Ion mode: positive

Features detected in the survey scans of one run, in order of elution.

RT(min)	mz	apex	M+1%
5.21	400.147	4.2e1	-
5.21	384.147	3.6e1	-
5.22	188.112	4.6e1	-
5.27	807.266	2.8e1	-
5.27	141.960	7.4e1	-
5.27	472.164	4.7e1	-
5.27	502.169	3.7e1	-
5.29	487.130	2.9e1	-
5.32	747.333	5.1e1	-
5.33	154.993	4.9e1	-
5.33	191.142	3.3e1	-
5.34	839.343	6.3e1	54
5.34	159.969	2.9e1	-
5.36	823.339	3.0e1	-
5.40	502.172	9.5e1	37
5.41	440.082	3.0e1	-
5.42	575.183	1.1e2	45
5.43	182.977	3.3e1	-
5.43	647.136	3.1e1	-
5.45	141.962	6.8e1	-
5.45	192.067	2.8e1	-
5.47	111.985	3.7e1	-
5.49	154.991	4.4e1	-
5.57	141.960	6.5e1	-
5.57	159.967	3.0e1	-
5.65	102.014	5.0e1	-
5.68	169.978	3.3e1	-
5.72	777.340	3.8e1	-
5.72	111.986	3.8e1	-
5.72	182.974	3.0e1	-
5.74	207.157	3.6e1	-
5.74	592.180	4.6e1	42
5.75	309.229	5.6e1	-
5.75	646.098	2.7e1	-
5.76	141.964	6.9e1	-
5.77	207.068	3.4e1	-
5.78	130.968	1.1e2	-
5.78	693.284	2.8e1	-
5.78	810.340	2.7e1	-
5.82	154.990	4.7e1	-
5.90	400.167	4.3e1	-
5.91	138.129	9.4e1	-
5.91	422.129	8.1e1	24
5.91	434.075	6.2e1	-
5.91	875.284	4.5e1	43
5.91	531.045	3.1e1	-
5.92	218.105	7.6e1	-
5.92	467.072	3.0e1	-
5.93	252.113	9.4e1	-
5.93	414.163	9.1e1	-
5.95	115.967	3.1e1	-
5.98	102.014	4.2e1	-
6.01	325.111	3.6e1	-
6.02	186.958	8.6e1	-
6.03	112.016	3.6e1	-
6.04	369.117	3.8e1	-
6.05	154.985	4.7e1	-
6.06	156.970	2.9e1	-
6.10	102.013	4.6e1	-
6.12	143.041	3.1e1	-
6.16	535.187	3.2e1	-
6.19	517.171	3.0e1	-
6.25	186.959	1.0e2	-
6.26	171.999	2.8e1	-
6.33	525.197	9.3e1	26
6.33	191.144	4.6e1	-
6.34	596.121	3.9e1	-
6.35	544.215	3.9e1	-
6.35	159.965	3.2e1	19
6.35	143.039	3.2e1	-
6.39	158.003	1.1e2	-
6.46	154.990	4.9e1	-
6.48	159.968	3.2e1	-
6.74	143.041	2.9e1	-
6.74	171.993	3.1e1	-
6.80	186.958	9.5e1	-
6.81	182.974	3.5e1	-
6.83	115.965	3.1e1	-
6.98	149.954	2.7e1	-
6.99	156.971	2.7e1	-
7.06	154.991	4.4e1	-
7.07	169.979	3.8e1	-
7.14	130.968	1.1e2	-
7.14	149.956	3.4e1	-
7.20	149.953	2.9e1	-
7.22	139.989	2.9e1	-
7.24	130.009	8.4e1	-
7.24	102.015	4.5e1	-
7.26	111.983	4.1e1	-
7.29	141.960	7.9e1	-
7.29	182.976	3.0e1	-
7.30	149.957	3.4e1	-
7.32	154.987	4.5e1	-
7.34	159.967	3.2e1	-
7.35	143.040	2.8e1	-
7.40	154.992	5.1e1	-
7.41	171.995	3.0e1	-
7.43	169.979	2.9e1	-
7.56	154.988	4.8e1	-
7.57	149.954	3.2e1	-
7.60	143.041	2.8e1	-
7.62	139.988	3.0e1	-
7.67	111.985	4.6e1	-
7.69	128.952	9.6e1	-
7.70	154.988	5.7e1	-
7.73	154.991	4.5e1	-
7.77	149.955	3.1e1	-
7.80	141.963	7.3e1	12
7.84	112.017	5.2e1	-
7.84	159.965	3.1e1	-
7.90	143.041	2.9e1	-
7.91	169.979	3.4e1	-
7.92	186.959	1.0e2	-
7.98	112.018	4.1e1	-
8.04	141.961	6.4e1	-
8.06	169.980	2.9e1	-
8.13	158.004	1.2e2	-
8.14	102.015	4.9e1	-
8.15	111.984	4.5e1	-
8.16	154.989	4.9e1	-
8.19	228.198	6.5e1	-
8.19	115.966	3.1e1	-
8.23	169.976	2.9e1	-
8.28	139.986	2.9e1	-
8.28	154.992	4.7e1	-
8.28	171.995	3.3e1	-
8.30	141.961	6.6e1	-
8.30	169.977	3.5e1	-
8.34	228.196	4.9e1	-
8.38	156.975	2.7e1	-
8.40	159.967	3.8e1	-
8.41	186.958	1.1e2	-
8.47	141.959	5.4e1	-
8.55	130.009	8.0e1	-
8.55	169.981	3.2e1	-
8.57	182.972	3.3e1	-
8.60	159.966	3.2e1	16
8.65	149.955	3.3e1	-
8.67	102.014	4.7e1	-
8.70	111.986	4.0e1	-
8.71	169.978	3.5e1	-
8.72	186.958	1.0e2	-
8.72	154.989	4.8e1	-
8.76	158.005	9.7e1	-
8.78	159.967	3.4e1	-
8.83	186.959	9.3e1	-
8.88	182.977	3.3e1	-
8.90	487.098	3.8e1	-
8.91	432.239	1.0e2	-
8.91	267.124	9.7e1	22
8.91	486.097	6.2e1	-
8.91	475.257	3.5e1	-
8.92	121.065	1.0e2	13
8.92	790.385	9.3e1	48
8.92	466.223	7.3e1	44
8.92	475.247	3.5e1	-
8.92	171.995	3.1e1	-
8.92	409.163	6.8e1	-
8.92	366.040	3.0e1	-
8.92	433.249	2.9e1	-
8.94	433.240	3.5e1	-
8.94	487.106	3.1e1	-
8.96	281.104	5.5e1	-
8.98	182.980	3.4e1	-
8.98	159.968	2.8e1	-
8.99	101.069	2.7e1	-
9.00	405.215	3.7e1	-
9.01	425.140	4.8e1	-
9.02	486.105	4.4e1	-
9.05	149.953	3.6e1	-
9.08	169.979	3.4e1	-
9.08	487.112	3.1e1	-
9.10	474.255	6.1e1	-
9.10	111.983	3.8e1	-
9.10	139.989	3.0e1	-
9.11	419.228	6.8e1	-
9.13	154.988	4.1e1	-
9.14	475.256	2.8e1	-
9.16	474.250	5.4e1	-
9.16	486.101	3.4e1	-
9.16	409.162	5.2e1	-
9.17	432.237	7.6e1	-
9.20	466.223	3.8e1	-
9.21	111.986	4.4e1	-
9.21	409.167	3.6e1	-
9.22	100.509	2.8e1	-
9.23	389.189	4.2e1	-
9.28	156.973	3.2e1	-
9.28	369.169	2.8e1	-
9.29	154.989	4.7e1	-
9.29	102.014	3.1e1	-
9.29	139.986	3.0e1	-
9.30	169.975	3.4e1	-
9.31	186.957	8.9e1	-
9.31	242.285	5.7e1	-
9.31	156.966	2.8e1	-
9.34	486.107	2.8e1	-
9.35	154.994	3.9e1	-
9.36	409.160	4.5e1	-
9.37	139.990	2.8e1	-
9.38	186.960	9.0e1	-
9.39	242.286	3.8e1	-
9.40	128.953	7.8e1	-
9.40	432.232	7.0e1	-
9.40	474.249	6.7e1	-
9.40	425.140	3.5e1	-
9.42	267.126	4.5e1	-
9.44	102.016	3.3e1	-
9.45	288.292	4.9e1	-
9.51	171.995	2.8e1	-
9.52	111.986	3.4e1	-
9.54	102.013	3.4e1	-
9.55	149.954	4.0e1	-
9.56	159.966	2.8e1	-
9.58	242.285	4.2e1	-
9.59	154.989	5.0e1	-
9.62	186.959	8.8e1	-
9.63	184.986	2.8e1	-
9.66	115.965	2.9e1	-
9.68	186.957	8.7e1	-
9.68	242.285	3.9e1	-
9.69	288.289	3.6e1	-
9.76	111.983	3.6e1	-
9.77	169.979	3.1e1	-
9.86	110.019	5.9e1	-
9.87	151.953	2.9e1	-
9.87	111.982	3.4e1	-
9.87	102.509	2.9e1	-
9.89	346.297	3.7e1	-
9.93	154.993	3.6e1	-
9.93	102.016	3.3e1	-
9.93	115.968	3.0e1	-
9.94	182.974	3.7e1	-
9.97	184.982	3.4e1	-
9.97	115.965	3.4e1	-
9.99	346.294	6.9e1	-
9.99	102.507	3.0e1	-
10.02	184.988	3.2e1	-
10.03	346.299	6.4e1	-
10.03	191.181	3.4e1	-
10.04	135.117	3.2e1	-
10.05	130.009	7.6e1	-
10.05	159.968	2.9e1	-
10.10	154.990	4.6e1	-
10.10	169.980	2.9e1	-
10.11	141.960	5.7e1	-
10.14	139.989	4.4e1	-
10.14	390.323	3.5e1	-
10.15	111.521	3.1e1	-
10.19	184.988	2.8e1	-
10.24	100.509	3.2e1	-
10.25	182.980	4.4e1	-
10.27	154.991	4.5e1	-
10.29	149.954	4.4e1	-
10.29	390.323	2.9e1	-
10.30	354.287	6.8e1	-
10.34	169.977	3.0e1	-
10.34	102.508	3.3e1	-
10.37	154.987	4.5e1	-
10.40	141.961	6.1e1	-
10.44	149.953	4.8e1	-
10.45	182.978	3.5e1	-
10.47	346.293	3.8e1	-
10.51	184.986	3.3e1	-
10.52	149.956	4.7e1	-
10.53	111.983	3.4e1	-
10.53	102.016	3.2e1	-
10.61	141.960	5.7e1	-
10.62	154.989	4.2e1	-
10.62	139.991	3.9e1	-
10.62	368.301	3.0e1	-
10.67	115.966	3.0e1	-
10.69	111.521	3.4e1	-
10.72	182.972	4.2e1	-
10.75	141.958	4.8e1	-
10.75	184.984	3.4e1	-
10.76	368.298	3.4e1	-
10.78	154.989	4.0e1	-
10.83	139.987	3.9e1	-
10.86	111.985	2.9e1	-
10.87	184.991	3.1e1	-
10.87	102.021	3.3e1	-
10.90	158.004	1.0e2	-
10.90	139.989	4.1e1	-
10.93	130.010	7.4e1	-
10.97	200.201	3.6e1	22
10.99	186.959	7.6e1	-
11.03	115.966	3.0e1	-
11.04	184.987	4.1e1	-
11.06	141.962	5.8e1	-
11.08	182.976	4.3e1	-
11.23	111.521	3.2e1	-
11.23	200.205	2.9e1	-
11.23	151.951	2.7e1	-
11.24	115.965	3.3e1	-
11.34	149.955	4.5e1	-
11.34	182.975	4.3e1	-
11.34	111.523	3.4e1	-
11.34	184.984	4.9e1	-
11.42	335.282	3.1e1	-
11.44	182.974	4.3e1	-
11.46	139.989	4.8e1	-
11.48	366.311	2.8e1	-
11.50	141.960	5.9e1	-
11.50	335.279	3.1e1	-
11.52	366.319	2.9e1	-
11.53	186.962	6.6e1	-
11.53	128.953	4.2e1	-
11.53	143.961	3.1e1	-
11.57	186.964	6.2e1	-
11.63	184.986	4.2e1	-
11.65	149.954	4.1e1	-
11.69	572.443	5.5e1	-
11.69	141.962	5.6e1	-
11.75	440.359	7.1e1	-
11.75	616.461	3.3e1	-
11.76	528.419	7.2e1	-
11.76	154.993	3.3e1	-
11.78	101.071	3.3e1	-
11.78	660.497	3.0e1	-
11.82	141.958	4.1e1	-
11.83	149.956	4.4e1	-
11.86	141.961	6.1e1	-
11.86	616.468	3.8e1	-
11.87	454.370	5.1e1	-
11.87	101.073	2.9e1	-
11.88	102.508	4.1e1	-
11.89	153.954	3.0e1	-
11.90	186.960	5.9e1	-
11.91	113.015	3.3e1	-
11.93	184.987	5.1e1	-
11.94	529.416	3.4e1	-
11.95	440.359	9.7e1	-
11.95	130.970	3.3e1	-
11.95	103.507	2.9e1	-
12.00	139.988	5.5e1	-
12.00	291.257	2.8e1	-
12.02	182.970	4.9e1	-
12.02	141.985	4.2e1	-
12.04	616.471	5.2e1	-
12.05	366.319	5.2e1	-
12.05	468.389	3.1e1	-
12.05	153.951	2.8e1	-
12.05	141.958	4.8e1	-
12.05	401.288	3.0e1	-
12.07	102.507	4.0e1	-
12.07	140.997	2.8e1	-
12.07	357.260	2.7e1	-
12.09	182.969	5.7e1	-
12.09	186.961	5.3e1	-
12.09	291.250	3.3e1	-
12.10	410.350	6.4e1	25
12.11	128.953	3.3e1	-
12.11	143.960	3.5e1	-
12.13	573.450	3.2e1	-
12.14	542.426	5.3e1	-
12.15	184.985	5.0e1	-
12.16	467.355	3.3e1	-
12.17	186.965	4.8e1	-
12.17	130.967	3.3e1	-
12.18	485.389	5.3e1	21
12.18	616.464	5.2e1	33
12.19	572.440	9.0e1	-
12.21	291.253	2.9e1	-
12.22	143.964	4.2e1	-
12.23	424.356	3.5e1	-
12.23	498.404	7.1e1	-
12.23	410.346	6.6e1	-
12.23	140.997	3.1e1	-
12.24	454.375	8.3e1	-
12.24	411.355	2.9e1	-
12.25	498.396	6.2e1	36
12.25	401.291	4.4e1	-
12.26	380.327	4.7e1	-
12.27	366.323	5.8e1	-
12.27	485.396	4.4e1	-
12.27	556.434	3.3e1	-
12.28	335.282	6.9e1	-
12.28	467.363	3.9e1	-
12.28	291.258	3.0e1	-
12.28	512.407	2.8e1	-
12.28	396.335	8.1e1	-
12.28	424.349	3.5e1	-
12.28	445.310	3.1e1	-
12.29	401.286	4.9e1	-
12.29	616.461	3.3e1	-
12.30	379.307	7.2e1	-
12.30	423.333	5.4e1	-
12.31	151.953	3.5e1	-
12.33	182.970	4.9e1	-
12.34	141.959	3.5e1	-
12.34	349.293	3.1e1	-
12.34	165.987	3.1e1	-
12.35	279.161	3.0e1	-
12.36	454.378	5.5e1	-
12.36	335.276	5.2e1	-
12.36	140.996	3.0e1	-
12.36	542.431	2.9e1	-
12.37	366.324	4.2e1	-
12.37	143.961	3.8e1	-
